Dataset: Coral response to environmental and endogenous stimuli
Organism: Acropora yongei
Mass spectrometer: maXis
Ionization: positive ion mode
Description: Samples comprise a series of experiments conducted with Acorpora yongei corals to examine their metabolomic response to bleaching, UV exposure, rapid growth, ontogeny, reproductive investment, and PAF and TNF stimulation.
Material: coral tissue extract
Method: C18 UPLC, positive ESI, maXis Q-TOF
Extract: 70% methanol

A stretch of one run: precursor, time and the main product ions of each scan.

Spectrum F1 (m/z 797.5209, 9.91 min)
strong (>30%): 184.073
medium (5-30%): 795.394 794.541 687.800 529.804 498.886 461.241 441.292 430.841 404.329 394.880 393.225 388.849 380.826 369.903 320.862 301.897 243.938 242.935 226.947 185.075 158.963

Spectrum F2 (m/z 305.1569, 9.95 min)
strong (>30%): 305.156
medium (5-30%): 212.230 185.893 174.107 145.981 136.073 134.098 131.002 130.063 110.104 91.057

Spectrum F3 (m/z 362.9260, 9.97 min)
strong (>30%): 361.249 344.225 333.163 307.156 305.146 305.122 284.312 261.214 256.272 253.083 230.079 230.058 226.965 195.835 191.178 184.899 179.140 158.963 142.960 122.973 122.065 90.977

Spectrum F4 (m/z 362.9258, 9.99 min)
strong (>30%): 361.248 226.952 158.962
medium (5-30%): 361.341 360.154 307.263 307.194 301.185 284.288 284.174 251.117 251.095 249.156 242.052 230.064 225.104 187.138 159.096 107.966 104.966 90.972 57.993

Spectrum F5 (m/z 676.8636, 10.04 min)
strong (>30%): 336.928 200.952
medium (5-30%): 615.451 516.915 446.912 417.142 406.918 404.941 395.810 391.176 390.204 295.935 282.891 268.951 243.947 226.950 223.230 210.887 181.081 158.962 150.127 136.008

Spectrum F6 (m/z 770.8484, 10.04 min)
strong (>30%): 226.950 185.076 158.964
medium (5-30%): 708.809 655.842 644.525 636.859 494.823 451.214 432.855 404.921 402.238 362.925 362.852 336.934 303.955 294.932 226.983 216.928 184.072 147.000 107.968

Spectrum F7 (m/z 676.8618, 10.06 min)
strong (>30%): 200.952
medium (5-30%): 476.998 447.896 446.886 430.926 407.849 404.901 378.898 362.931 337.946 336.928 320.868 315.134 279.173 268.939 256.912 243.937 236.927 227.967 226.951 201.959 158.960

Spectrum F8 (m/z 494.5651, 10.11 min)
strong (>30%): 494.566
medium (5-30%): 492.550 437.285 359.170 335.197 320.859 319.808 297.135 289.067 280.140 271.323 263.881 263.154 244.794 234.069 217.135 216.933 208.956 193.084 181.066 111.115 109.102

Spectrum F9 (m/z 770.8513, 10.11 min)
strong (>30%): 362.926 294.936 226.951 184.071
medium (5-30%): 710.507 550.880 443.319 430.850 393.305 365.230 364.926 347.254 346.783 336.926 320.859 299.014 294.865 282.918 253.128 243.932 227.956 200.953

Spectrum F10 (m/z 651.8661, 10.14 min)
strong (>30%): 294.938 243.938 226.954 158.964
medium (5-30%): 648.574 589.452 586.469 519.249 468.864 449.246 390.901 389.356 378.913 356.350 318.852 314.065 293.209 252.874 242.935 216.945 191.175 107.963

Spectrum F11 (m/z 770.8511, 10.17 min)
strong (>30%): 362.925 226.951 184.075
medium (5-30%): 768.581 767.770 731.495 704.613 702.480 692.903 616.245 498.890 482.369 427.254 426.276 416.869 413.257 294.936 227.955 200.952 158.959 124.998 107.966

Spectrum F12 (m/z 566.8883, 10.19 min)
strong (>30%): 226.951 158.964
medium (5-30%): 565.340 563.392 402.837 318.233 310.318 310.228 283.289 282.298 267.159 231.136 229.126 227.957 207.918 190.922 185.890 184.879 176.034 156.073 153.126 129.984

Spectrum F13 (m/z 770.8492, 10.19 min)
strong (>30%): 362.921 294.939 226.952 184.072
medium (5-30%): 768.475 767.433 545.473 463.907 431.927 430.910 429.849 413.264 371.872 371.228 342.865 328.914 320.854 317.239 303.885 200.955 185.075 158.965

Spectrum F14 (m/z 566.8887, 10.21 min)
strong (>30%): 226.951 158.964
medium (5-30%): 564.631 506.279 497.352 475.323 467.313 420.302 412.909 407.251 369.165 352.887 320.869 318.851 294.857 291.885 284.265 240.173 239.954 184.888 150.129 90.977

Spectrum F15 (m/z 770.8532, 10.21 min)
strong (>30%): 430.914 362.922 294.942 226.951 184.073
medium (5-30%): 768.578 700.488 499.001 498.903 483.344 425.290 425.257 416.374 363.937 344.921 295.950 247.147 228.951 200.952 164.003 158.963 143.119

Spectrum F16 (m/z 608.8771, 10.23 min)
strong (>30%): 226.953 200.951
medium (5-30%): 606.419 606.385 481.823 395.189 394.307 378.912 345.202 339.850 336.928 311.935 294.936 281.039 276.977 268.853 265.960 207.127 201.961 165.918 158.967 123.939

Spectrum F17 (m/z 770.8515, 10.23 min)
strong (>30%): 362.924 226.952 184.075
medium (5-30%): 768.672 768.579 531.867 495.310 450.901 437.879 436.868 430.917 401.109 385.231 362.950 362.845 332.941 294.938 243.940 185.104 185.080 184.101 164.006

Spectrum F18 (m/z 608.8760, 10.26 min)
strong (>30%): 200.953
medium (5-30%): 606.411 605.429 573.809 531.256 510.339 506.565 474.871 424.892 403.292 353.261 353.032 351.225 336.927 280.895 270.986 240.126 239.107 226.951 201.955 158.963 134.998

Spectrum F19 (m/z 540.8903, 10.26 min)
strong (>30%): 200.952
medium (5-30%): 539.351 499.259 407.262 398.455 375.250 335.130 307.183 295.149 293.171 280.889 280.112 272.855 270.975 268.967 226.952 216.915 202.989 184.885 158.963 132.989 130.991

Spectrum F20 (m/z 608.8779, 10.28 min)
strong (>30%): 200.952
medium (5-30%): 607.307 606.925 605.455 605.274 502.404 494.569 404.921 401.927 386.854 320.861 311.924 310.920 275.905 268.943 226.953 211.090 166.167 158.964 150.127 135.005 129.986

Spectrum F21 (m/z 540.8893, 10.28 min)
strong (>30%): 200.951
medium (5-30%): 538.451 537.620 507.561 506.490 474.426 473.239 362.853 347.191 327.913 294.939 268.912 265.964 264.162 252.890 227.956 226.950 219.031 201.085 193.001 158.965 132.995

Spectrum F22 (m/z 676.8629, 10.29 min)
strong (>30%): 336.929 200.952
medium (5-30%): 674.457 640.440 619.486 533.360 469.325 423.917 422.885 388.845 363.926 338.849 305.171 285.932 270.980 268.947 252.877 249.106 226.954 216.926 174.932 134.010

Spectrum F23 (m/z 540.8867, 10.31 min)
strong (>30%): 200.952
medium (5-30%): 539.376 538.595 508.288 481.296 413.286 404.345 385.283 383.215 347.147 311.110 289.910 282.319 257.142 249.911 226.953 224.887 204.068 197.977 196.096 173.082 132.992

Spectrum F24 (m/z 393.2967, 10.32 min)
strong (>30%): 393.295 383.118 349.245 337.186 333.160 331.125 312.343 307.156 237.103 149.027 123.114 111.082
medium (5-30%): 391.200 134.112

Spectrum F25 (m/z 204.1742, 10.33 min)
strong (>30%): 174.132 148.113
medium (5-30%): 188.137 187.128 176.140 175.133 173.218 173.121 162.131 161.106 160.116 159.102 149.112 144.081 135.108 131.080 118.066
weak (<5%): 150.982

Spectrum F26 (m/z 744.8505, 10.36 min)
strong (>30%): 404.922 336.926 226.951 200.952
medium (5-30%): 605.567 538.728 531.578 472.957 472.904 413.293 412.865 405.923 372.211 338.934 280.889 277.945 270.979 270.864 265.961 205.130 184.073 158.962

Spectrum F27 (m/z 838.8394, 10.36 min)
strong (>30%): 430.916 362.925 226.949
medium (5-30%): 836.617 707.437 702.412 643.434 502.823 498.903 496.586 488.877 464.896 453.291 439.876 437.188 432.925 430.968 365.282 313.268 294.941 227.964 158.965

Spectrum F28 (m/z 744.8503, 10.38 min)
strong (>30%): 336.925 200.951
medium (5-30%): 742.564 741.588 514.875 482.250 438.878 405.898 404.910 388.846 337.926 329.127 311.217 294.932 270.873 243.937 226.950 216.923 201.955 201.048 162.937 158.959

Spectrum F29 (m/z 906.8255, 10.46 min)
strong (>30%): 498.898 430.915 226.951
medium (5-30%): 771.471 768.318 767.849 634.839 617.468 566.894 551.946 550.838 475.124 472.902 438.896 430.961 362.922 333.952 323.141 301.068 294.932 227.962 158.968

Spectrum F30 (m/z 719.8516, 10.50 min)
strong (>30%): 226.949
medium (5-30%): 651.212 604.814 574.878 514.020 442.083 404.915 395.284 380.966 379.915 378.921 319.207 310.921 269.131 251.897 242.943 227.950 216.917 174.953 158.965 109.100 106.951

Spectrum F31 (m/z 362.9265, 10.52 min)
strong (>30%): 361.274 360.310 347.171 315.188 305.129 242.057 232.049 230.066 226.956 221.115 179.140 164.062 161.015 158.963 149.122 147.102 121.036 109.100 103.014 90.979

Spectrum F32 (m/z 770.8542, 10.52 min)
strong (>30%): 226.953 184.073
medium (5-30%): 768.601 499.305 441.139 430.913 362.923 343.132 294.943 200.950 185.076 158.966
weak (<5%): 537.353 498.899 471.838 362.853 276.088 243.942 227.956

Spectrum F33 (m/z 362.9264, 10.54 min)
strong (>30%): 361.247 348.115 249.122 242.052 241.062 240.053 232.057 230.062 227.956 179.137 158.962 149.092 122.977
medium (5-30%): 360.359 297.199 296.301 265.114 227.976 226.953 190.079 135.102 104.970

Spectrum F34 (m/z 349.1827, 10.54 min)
strong (>30%): 349.180
medium (5-30%): 347.350 335.167 275.707 265.088 247.125 240.056 221.041 215.000 191.112 184.891 150.129 135.105 121.091

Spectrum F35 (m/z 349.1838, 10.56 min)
strong (>30%): 349.181
medium (5-30%): 329.171 311.084 303.181 264.123 235.129 213.011 164.138 142.955 99.874

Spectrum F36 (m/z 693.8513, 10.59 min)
strong (>30%): 294.936 226.949 216.922 200.954
medium (5-30%): 691.620 636.481 570.881 494.583 462.905 404.933 393.292 354.895 352.894 338.959 301.178 284.912 268.941 256.963 217.945 205.155 186.882 90.983

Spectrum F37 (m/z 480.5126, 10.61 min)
strong (>30%): 480.513
medium (5-30%): 478.199 447.458 423.219 419.131 413.273 411.123 405.249 402.026 397.133 389.178 371.178 345.249 343.134 311.224 235.123 226.950 218.914 216.924 191.106 158.963 107.968

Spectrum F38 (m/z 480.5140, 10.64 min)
strong (>30%): 480.511
medium (5-30%): 478.918 477.347 466.199 443.389 435.234 401.273 397.261 371.175 305.139 302.222 285.131 279.018 264.240 261.185 238.978 228.230 206.992 203.097 181.081 172.117 168.176

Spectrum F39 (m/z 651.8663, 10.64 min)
strong (>30%): 243.944 226.952 158.963
medium (5-30%): 649.454 547.419 472.897 378.905 377.254 367.183 359.252 336.933 325.208 266.997 265.955 244.974 243.019 242.941 227.951 219.175 217.079 200.953 176.105

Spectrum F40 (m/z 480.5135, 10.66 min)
strong (>30%): 480.516
medium (5-30%): 478.318 440.328 423.241 417.338 412.186 409.266 391.208 387.274 381.239 363.198 303.144 279.168 256.259 250.119 237.050 230.248 228.245 216.921 200.967 161.106 109.098

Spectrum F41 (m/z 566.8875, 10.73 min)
strong (>30%): 226.952 158.965
medium (5-30%): 565.332 564.338 563.379 523.232 507.013 502.488 460.809 295.113 294.940 294.884 256.287 236.162 228.966 227.951 209.073 171.066 161.968 161.174 159.968 158.991

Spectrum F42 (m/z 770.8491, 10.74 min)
strong (>30%): 226.950 184.074
medium (5-30%): 768.597 633.182 582.874 495.766 430.909 420.877 393.276 362.927 337.057 330.990 294.937 269.163 243.947 216.924 200.947 190.928 185.086 158.963 132.964 129.988

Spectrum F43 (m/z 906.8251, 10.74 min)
strong (>30%): 566.908 430.913 362.925 226.952
medium (5-30%): 634.877 591.312 583.878 572.870 567.889 566.874 566.832 553.166 509.234 498.966 498.900 378.914 352.883 326.890 241.099 200.944 158.965 107.968

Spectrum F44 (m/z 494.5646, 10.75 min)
strong (>30%): 494.565
weak (<5%): 492.505 454.131 451.192 435.230 426.818 406.801 405.309 385.172 373.871 349.277 334.802 306.207 291.942 289.133 275.056 227.962 226.950 221.144 219.081 175.952 158.958

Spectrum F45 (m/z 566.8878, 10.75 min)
strong (>30%): 226.950 158.964
medium (5-30%): 565.369 565.308 536.282 504.203 441.263 366.196 298.126 294.966 294.941 289.025 267.257 255.253 239.076 235.090 227.948 225.110 165.050 159.967 150.127 90.971

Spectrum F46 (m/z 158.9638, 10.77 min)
strong (>30%): 146.084
medium (5-30%): 146.037 145.074 131.061 130.063 117.060 106.049 92.043

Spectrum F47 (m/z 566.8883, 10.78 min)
strong (>30%): 226.951 158.963
medium (5-30%): 565.029 564.660 563.351 466.531 441.405 407.255 355.280 340.361 319.178 295.938 295.117 294.937 238.969 227.964 227.959 227.914 220.958 171.017 148.978 90.976

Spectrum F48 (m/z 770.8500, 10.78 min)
strong (>30%): 362.928 226.952 184.075
medium (5-30%): 744.476 703.331 501.949 465.096 432.903 430.922 412.861 378.915 375.143 354.913 296.939 294.937 244.977 244.909 200.958 185.074 179.966 158.966 104.105

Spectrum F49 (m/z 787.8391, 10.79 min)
strong (>30%): 731.490 226.954
medium (5-30%): 732.536 585.529 541.364 510.434 498.897 447.905 447.165 381.052 379.912 378.020 377.300 336.923 311.927 310.930 301.148 294.940 227.956 209.076 165.050 158.961

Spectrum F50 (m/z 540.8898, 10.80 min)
strong (>30%): 200.952
medium (5-30%): 539.365 505.334 493.552 484.526 469.902 464.259 339.113 329.991 298.906 285.292 265.963 249.153 238.123 226.953 202.989 201.958 201.054 195.105 158.964 129.986 100.073

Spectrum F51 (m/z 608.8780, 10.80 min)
strong (>30%): 200.952
medium (5-30%): 606.407 576.878 533.470 515.829 474.230 427.155 402.194 387.061 291.113 283.269 283.118 268.967 265.964 252.870 235.120 227.955 226.951 159.968 158.966 135.000 129.986

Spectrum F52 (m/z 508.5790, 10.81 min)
strong (>30%): 508.580
medium (5-30%): 506.554 464.726 442.216 421.200 418.154 408.275 373.164 372.172 371.152 371.113 351.225 306.154 305.149 296.013 261.146 254.282 245.950 242.287 200.944 158.962 135.005

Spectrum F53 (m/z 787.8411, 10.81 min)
strong (>30%): 243.943 226.952 200.948 158.964
medium (5-30%): 732.485 658.846 607.509 563.383 522.595 521.590 514.957 504.815 447.906 430.906 378.911 370.872 362.925 349.244 336.925 230.931 184.079 123.054

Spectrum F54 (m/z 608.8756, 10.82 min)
strong (>30%): 200.952
medium (5-30%): 606.684 606.434 546.302 474.265 470.351 440.194 398.225 374.214 338.128 336.925 270.962 269.964 266.961 265.964 252.868 227.956 226.952 217.120 216.924 158.959 135.005

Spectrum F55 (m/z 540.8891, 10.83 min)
strong (>30%): 200.953
medium (5-30%): 539.283 497.394 475.263 473.448 446.895 430.267 362.940 300.816 293.141 291.807 291.253 277.143 260.144 252.877 240.099 226.954 213.052 161.022 158.969 135.005 132.983

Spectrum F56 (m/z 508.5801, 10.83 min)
strong (>30%): 508.579
medium (5-30%): 506.554 505.350 505.272 474.807 447.232 441.167 439.221 383.207 381.300 381.207 372.161 371.169 320.905 283.169 270.313 256.300 240.192 223.212 167.004 135.000 107.972

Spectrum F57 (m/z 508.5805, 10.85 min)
strong (>30%): 508.582
medium (5-30%): 506.562 486.176 465.324 408.128 374.242 373.157 371.157 351.170 325.158 306.894 305.147 282.309 256.307 242.282 228.239 226.951 211.096 178.103 175.952 129.986 107.962

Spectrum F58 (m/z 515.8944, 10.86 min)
strong (>30%): 243.944 226.955
medium (5-30%): 465.762 393.293 382.316 381.294 381.134 381.087 361.285 310.843 294.964 294.936 271.110 249.820 244.972 242.808 241.997 216.922 177.018 175.966 160.970 158.964

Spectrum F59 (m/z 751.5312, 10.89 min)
strong (>30%): 751.529 226.949
medium (5-30%): 711.391 709.371 497.315 490.913 472.895 446.206 420.886 411.862 405.919 391.254 361.272 342.863 336.928 310.939 243.935 237.163 228.118 200.953 158.965 136.008

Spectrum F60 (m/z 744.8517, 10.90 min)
strong (>30%): 472.900 336.927 226.950
medium (5-30%): 650.846 592.813 540.895 538.922 498.899 474.956 473.892 430.915 406.151 404.916 401.943 385.231 362.923 339.036 338.915 337.932 294.946 200.953 164.082

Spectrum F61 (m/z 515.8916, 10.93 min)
strong (>30%): 294.940 226.955 158.965
medium (5-30%): 514.029 429.339 381.298 318.795 315.163 307.110 295.015 263.125 257.027 244.987 244.841 239.964 207.021 200.950 175.955 128.949 107.967 104.111 90.977

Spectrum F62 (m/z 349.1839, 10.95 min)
strong (>30%): 349.184
medium (5-30%): 347.202 347.176 296.134 216.072 213.011 164.144 116.989
weak (<5%): 216.034

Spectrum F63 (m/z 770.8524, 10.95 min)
strong (>30%): 362.928 226.952 184.073 158.964
medium (5-30%): 768.593 702.836 566.886 498.884 467.237 430.906 415.060 352.892 328.916 294.937 291.209 277.896 227.958 200.950 185.078 175.953 159.966 151.089
